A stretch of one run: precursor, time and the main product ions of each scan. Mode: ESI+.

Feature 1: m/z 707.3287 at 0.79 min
152.071 <47> 194.081 <51> 373.138 <215> 388.162 <183> 403.186 <999>
404.191 <140> 492.213 <196> 524.239 <157> 555.257 <69> 556.264 <72>
611.249 <65>

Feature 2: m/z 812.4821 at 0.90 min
88.076 <58> 184.073 <62> 256.263 <224> 318.300 <999> 319.304 <123>

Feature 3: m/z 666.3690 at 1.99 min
83.050 <116> 433.154 <142> 565.247 <116> 621.311 <999> 622.314 <268>

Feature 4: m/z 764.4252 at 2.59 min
59.061 <145> 80.949 <34> 184.073 <197> 203.144 <125> 219.174 <836>
241.157 <46> 242.080 <38> 285.085 <123> 313.708 <35> 328.090 <169>
443.936 <35> 446.024 <40> 465.501 <36> 546.259 <192> 547.260 <38>
764.426 <999>

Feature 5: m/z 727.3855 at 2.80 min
59.061 <999> 88.113 <101> 727.380 <108>

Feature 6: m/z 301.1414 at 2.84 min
80.948 <21> 82.920 <19> 104.993 <20> 106.066 <102> 123.044 <21>
125.950 <19> 164.921 <86> 217.087 <27> 269.226 <32> 286.108 <20>
301.142 <999>

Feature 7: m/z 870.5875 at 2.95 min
86.097 <147> 125.000 <85> 184.074 <999> 185.077 <46> 870.590 <125>

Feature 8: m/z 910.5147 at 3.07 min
86.097 <163> 125.000 <123> 184.073 <999> 910.506 <115>

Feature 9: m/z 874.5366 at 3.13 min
86.097 <208> 125.000 <121> 184.073 <999> 874.526 <122>

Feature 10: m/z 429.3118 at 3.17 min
59.061 <84> 338.343 <75> 376.319 <83> 390.334 <999> 391.337 <490>
392.341 <148> 429.310 <191>

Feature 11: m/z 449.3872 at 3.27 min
59.061 <999> 149.023 <55> 336.326 <111> 368.352 <113> 404.329 <49>

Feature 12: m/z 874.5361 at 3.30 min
86.097 <209> 125.000 <104> 184.073 <999> 874.537 <135>

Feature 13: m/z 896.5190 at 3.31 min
86.097 <282> 125.000 <104> 146.982 <54> 184.074 <999> 677.475 <293>
678.476 <81> 837.443 <114> 838.567 <170> 896.514 <264>

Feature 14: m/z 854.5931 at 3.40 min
86.097 <202> 125.000 <96> 184.073 <999> 854.593 <117>

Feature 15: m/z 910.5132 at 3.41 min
86.097 <239> 125.000 <112> 184.073 <999> 910.505 <172>

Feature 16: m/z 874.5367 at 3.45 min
86.097 <197> 125.000 <100> 184.073 <999> 874.534 <143>

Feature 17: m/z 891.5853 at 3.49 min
86.097 <193> 125.000 <111> 163.112 <150> 184.073 <950> 185.077 <72>
203.143 <76> 217.159 <86> 219.174 <999> 220.097 <75> 220.178 <83>
260.165 <46> 306.108 <51> 334.176 <62> 524.275 <76> 787.499 <166>
788.502 <49>

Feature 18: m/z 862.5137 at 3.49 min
86.097 <255> 125.000 <116> 184.073 <999> 219.174 <147> 679.490 <123>
803.483 <53>

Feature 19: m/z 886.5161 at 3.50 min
86.097 <207> 125.000 <92> 184.073 <999> 185.077 <46> 886.505 <153>

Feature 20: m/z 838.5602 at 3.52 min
60.082 <41> 86.097 <198> 125.000 <108> 184.073 <999> 838.559 <140>

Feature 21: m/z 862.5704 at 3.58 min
86.097 <230> 125.000 <103> 163.112 <55> 184.073 <999> 185.078 <60>
219.174 <443> 220.178 <66> 679.492 <64>

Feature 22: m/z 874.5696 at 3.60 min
86.097 <226> 125.000 <109> 184.073 <999> 219.174 <64>

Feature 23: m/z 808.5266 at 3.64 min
86.097 <153> 125.000 <91> 184.073 <999> 808.525 <116>

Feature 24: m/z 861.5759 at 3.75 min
86.097 <254> 125.000 <88> 184.074 <999> 185.077 <44> 219.174 <229>
677.474 <56>

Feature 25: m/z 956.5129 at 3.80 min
86.097 <204> 125.000 <122> 184.073 <999> 185.078 <50> 956.515 <196>

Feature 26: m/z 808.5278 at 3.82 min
86.097 <171> 125.000 <107> 184.073 <999> 185.077 <96> 808.519 <55>

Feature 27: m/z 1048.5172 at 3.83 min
86.097 <223> 125.000 <133> 184.073 <999> 185.077 <49> 1048.517 <229>

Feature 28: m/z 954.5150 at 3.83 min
86.097 <201> 125.000 <139> 184.073 <999> 185.077 <41> 954.516 <187>

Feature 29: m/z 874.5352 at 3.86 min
86.097 <213> 125.000 <111> 184.073 <999> 874.533 <99>

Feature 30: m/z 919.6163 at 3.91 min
86.097 <264> 125.000 <111> 163.112 <160> 184.073 <999> 185.077 <47>
203.143 <89> 217.159 <78> 219.174 <979> 220.098 <97> 220.178 <95>
524.277 <82> 631.321 <100> 787.498 <164> 788.498 <45>

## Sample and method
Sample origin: Homo sapiens
Run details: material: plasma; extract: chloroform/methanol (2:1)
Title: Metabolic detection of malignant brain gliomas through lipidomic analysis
